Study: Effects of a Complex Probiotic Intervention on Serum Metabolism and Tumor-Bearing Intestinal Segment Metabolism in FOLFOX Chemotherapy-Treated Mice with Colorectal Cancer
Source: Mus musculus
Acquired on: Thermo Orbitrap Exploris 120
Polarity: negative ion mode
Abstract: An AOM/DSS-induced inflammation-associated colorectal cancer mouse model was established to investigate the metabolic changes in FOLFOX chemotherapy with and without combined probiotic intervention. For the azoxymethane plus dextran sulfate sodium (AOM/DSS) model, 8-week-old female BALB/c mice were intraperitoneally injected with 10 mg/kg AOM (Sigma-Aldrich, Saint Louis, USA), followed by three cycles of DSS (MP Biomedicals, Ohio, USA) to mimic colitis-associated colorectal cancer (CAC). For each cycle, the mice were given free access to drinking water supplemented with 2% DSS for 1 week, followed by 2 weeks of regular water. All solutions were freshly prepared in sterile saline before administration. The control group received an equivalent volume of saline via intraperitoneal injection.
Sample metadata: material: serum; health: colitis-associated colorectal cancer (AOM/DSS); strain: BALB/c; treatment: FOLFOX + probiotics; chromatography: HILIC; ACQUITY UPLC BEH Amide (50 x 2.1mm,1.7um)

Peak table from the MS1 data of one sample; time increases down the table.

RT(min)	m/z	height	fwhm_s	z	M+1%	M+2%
4.18	281.978	9.0e4	7	-	-	-
4.18	166.014	8.4e4	9	-	-	-
4.18	333.058	7.5e4	2	-	-	-
4.18	313.968	7.5e4	3	-	-	-
4.18	211.971	5.6e4	11	-	-	-
4.18	407.976	5.2e4	3	-	-	-
4.18	342.875	4.5e4	3	-	-	-
4.18	360.952	4.4e4	3	-	-	-
4.18	283.974	4.1e4	10	-	-	-
4.18	373.042	3.7e4	4	-	-	-
4.18	212.969	3.5e4	10	-	-	-
4.18	138.987	3.4e4	42	-	-	-
4.18	235.991	3.0e4	5	-	-	-
4.18	234.012	2.9e4	4	-	-	-
4.18	216.918	2.5e4	11	-	-	-
4.18	284.971	2.4e4	3	-	-	-
4.18	105.989	2.3e4	15	-	-	-
4.19	111.008	1.9e5	2	1	12	-
4.19	85.029	1.4e5	2	1	12	-
4.20	88.988	1.3e6	9	1	3	2
4.20	262.952	2.8e5	8	-	-	-
4.20	225.007	2.7e5	3	-	-	-
4.20	200.965	1.2e5	10	-	-	-
4.20	340.930	1.1e5	10	-	-	-
4.20	110.970	5.5e4	11	-	-	-
4.20	304.999	3.2e4	10	-	-	-
4.20	243.894	2.8e4	10	-	-	-
4.22	111.008	3.8e5	4	1	6	-
4.22	85.029	3.3e5	4	1	5	-
4.22	317.098	1.1e5	2	-	-	-
4.22	187.024	3.8e4	6	-	-	-
4.22	260.088	3.6e4	5	-	-	-
4.22	274.989	2.7e4	10	-	-	-
4.23	303.082	5.4e5	2	-	-	-
4.23	212.980	4.3e5	3	-	-	-
4.23	101.024	3.9e5	9	-	-	-
4.23	285.072	3.3e5	2	-	-	-
4.23	171.006	2.0e5	10	-	-	-
4.23	173.965	1.3e5	36	-	-	-
4.24	686.785	1.7e5	3	2	56	-
4.24	246.981	2.7e4	32	-	-	-
4.26	210.991	5.4e4	2	-	-	-
4.26	335.042	2.6e4	4	-	-	-
4.27	189.040	4.2e4	5	-	-	-
4.28	138.980	2.6e4	12	-	-	-
4.30	595.770	6.2e5	5	2	59	-
4.30	162.030	5.0e4	50	-	-	-
4.30	229.010	3.3e4	4	-	-	-
4.30	300.048	2.5e4	6	-	-	-
4.31	175.024	8.1e5	4	1	6	-
4.31	157.014	7.9e4	4	-	-	-
4.34	467.090	2.3e4	5	-	-	-
4.35	230.039	2.4e4	26	-	-	-
4.38	261.072	2.5e4	2	-	-	-
4.39	88.988	5.1e5	4	-	-	-
4.39	794.823	1.6e5	4	2	77	-
4.39	616.192	1.3e5	3	2	65	-
4.39	344.957	2.4e4	41	-	-	-
4.39	575.749	2.4e4	4	2	54	-
4.41	275.088	2.9e4	7	-	-	-
4.42	247.056	2.4e4	5	-	-	-
4.43	673.280	2.4e5	3	2	59	-
4.43	695.791	7.0e4	3	2	75	-
4.43	101.981	6.1e4	38	-	-	-
4.43	305.022	2.4e4	41	-	-	-
4.45	710.814	6.7e5	5	2	72	-
4.45	88.988	5.9e5	7	-	-	-
4.45	660.291	4.2e5	4	2	65	-
4.45	158.993	1.6e5	6	-	-	-
4.45	721.805	3.8e4	5	2	70	-
4.45	274.975	3.0e4	35	-	-	-
4.45	473.540	2.7e4	5	3	47	-
4.45	78.980	2.6e4	5	-	-	-
4.46	403.146	3.5e4	3	-	-	-
4.49	174.988	2.3e5	13	1	7	-
4.49	494.682	5.6e4	6	2	50	-
4.50	688.285	4.1e4	6	2	81	-
4.51	781.317	5.4e5	4	2	66	-
4.51	792.307	4.8e4	2	-	-	-
4.51	520.542	4.0e4	4	3	85	-
4.53	181.009	2.6e4	41	-	-	-
4.54	696.283	1.7e5	3	2	76	-
4.54	803.830	1.4e5	2	2	64	-
4.55	829.842	2.1e5	5	2	73	-
4.55	545.565	1.4e5	5	3	75	-
4.55	91.040	6.4e4	4	-	-	-
4.55	511.882	5.9e4	5	3	60	-
4.55	203.103	5.6e4	15	-	-	-
4.55	91.095	2.7e4	4	-	-	-
4.57	88.988	1.0e6	3	-	-	-
4.57	768.327	1.0e6	5	2	76	-
4.57	141.016	9.3e5	23	-	-	-
4.57	779.319	9.8e4	5	2	73	-
4.57	147.029	9.1e4	49	-	-	-
4.57	90.984	7.5e4	5	-	-	-
4.57	837.829	7.2e4	5	2	76	-
4.57	143.991	7.0e4	41	-	-	-
4.57	848.819	5.4e4	5	2	94	-
4.57	299.005	3.9e4	26	-	-	-
4.57	790.309	3.7e4	6	2	66	-
4.57	85.370	3.7e4	5	-	-	-
4.57	851.825	3.0e4	5	2	78	-
4.57	85.426	2.8e4	5	-	-	-
4.57	868.410	2.4e4	5	2	85	-
4.57	253.019	2.4e4	33	-	-	-
4.58	101.024	6.4e5	14	1	5	-
4.58	796.323	9.6e4	5	2	83	-
4.58	787.315	7.4e4	5	2	79	-
4.58	840.833	7.2e4	5	2	85	-
4.58	859.811	4.2e4	4	2	83	-
4.58	178.983	3.7e4	46	-	-	-
4.58	259.022	3.5e4	12	-	-	-
4.58	163.024	3.0e4	27	-	-	-
4.59	236.987	3.7e4	9	-	-	-
4.60	117.019	1.4e5	20	-	-	-
4.60	899.878	7.5e4	3	2	96	-
4.60	161.009	4.7e4	12	-	-	-
4.60	673.704	4.2e4	5	-	-	-
4.60	815.310	3.9e4	3	2	113	-
4.60	223.019	2.5e4	45	-	-	-
4.62	88.988	9.9e5	9	-	-	-
4.62	804.320	3.7e5	3	2	89	-
4.62	302.146	5.3e4	7	-	-	-
4.62	535.878	4.4e4	3	-	-	-
4.62	290.953	3.8e4	5	-	-	-
4.62	897.403	3.3e4	5	2	76	-
4.62	360.952	3.2e4	17	-	-	-
4.63	195.050	1.2e5	51	-	-	-
4.63	242.079	3.7e4	6	-	-	-
4.64	381.008	2.7e4	31	-	-	-
4.66	205.035	3.9e4	21	-	-	-
4.67	967.467	4.0e4	14	3	105	-
4.68	274.140	8.7e4	9	1	15	-
4.68	378.962	2.6e4	23	-	-	-
4.70	824.250	3.3e4	6	1	34	-
4.71	1088.651	3.5e4	7	-	-	-
4.72	425.080	9.0e4	15	1	19	-
4.72	967.576	5.6e4	9	-	-	-
4.72	967.688	3.9e4	12	-	-	-
4.73	960.967	5.0e4	5	2	88	-
4.75	1088.775	4.8e4	15	-	-	-
4.76	1088.901	3.3e4	12	-	-	-
4.77	116.928	1.4e5	34	-	-	-
4.77	611.143	6.7e4	15	1	29	-
4.77	236.064	3.8e4	29	-	-	-
4.77	155.065	3.2e4	31	-	-	-
4.79	141.016	7.8e5	9	-	-	-
4.80	239.039	1.2e5	42	-	-	-
4.80	372.970	4.5e4	10	-	-	-
4.80	283.256	3.7e4	14	-	-	-
4.80	368.058	3.7e4	16	-	-	-
4.80	293.996	3.3e4	12	-	-	-
4.80	305.068	2.6e4	11	-	-	-
4.80	1089.152	2.5e4	17	-	-	-
4.81	213.085	4.3e4	9	-	-	-
4.82	191.030	2.6e4	29	-	-	-
4.84	216.059	3.6e4	11	-	-	-
4.84	305.134	3.0e4	19	-	-	-
4.85	88.988	4.0e5	13	-	-	-
4.85	154.062	4.0e5	44	-	-	-
4.85	328.026	3.2e4	32	-	-	-
4.85	305.047	2.8e4	16	-	-	-
4.86	258.081	7.7e4	21	-	-	-
4.86	270.002	4.4e4	39	-	-	-
4.86	118.998	2.8e4	35	-	-	-
4.87	173.104	6.2e5	18	1	8	-
4.87	131.082	1.5e5	17	-	-	-
4.87	255.106	1.4e5	23	1	9	-
4.87	293.062	3.0e4	18	-	-	-
4.87	1088.527	2.8e4	22	-	-	-
4.88	337.109	3.4e4	18	-	-	-
4.90	369.197	3.7e4	13	-	-	-
4.90	1088.402	2.4e4	23	-	-	-
4.91	307.150	2.0e5	22	-	-	-
4.91	341.191	5.2e4	14	-	-	-
4.92	242.051	3.4e4	50	-	-	-
4.92	271.080	2.7e4	19	-	-	-
4.93	320.046	6.7e4	21	-	-	-
4.93	469.159	3.2e4	19	-	-	-
4.93	399.125	2.4e4	22	-	-	-
4.95	230.075	1.0e5	25	-	-	-
4.96	101.024	2.3e5	6	-	-	-
4.96	146.101	4.2e4	16	-	-	-
4.96	496.159	2.6e4	21	-	-	-
4.96	308.154	2.5e4	21	-	-	-
4.97	348.041	7.8e4	22	1	22	-
4.97	313.184	4.5e4	14	-	-	-
4.98	103.040	1.7e5	7	-	-	-
4.98	967.800	3.9e4	6	-	-	-
4.98	357.973	2.5e4	24	-	-	-
4.99	146.965	1.4e6	25	-	-	-
4.99	141.016	9.0e5	12	-	-	-
4.99	145.098	5.8e5	15	-	-	-
4.99	385.933	4.4e4	21	-	-	-
5.01	369.096	2.8e4	24	-	-	-
5.07	133.014	6.6e5	12	-	-	-
5.07	101.024	3.4e5	3	-	-	-
5.08	146.965	1.3e6	12	-	-	-
5.08	172.957	1.3e6	45	-	-	-
5.08	277.999	9.5e5	21	-	-	-
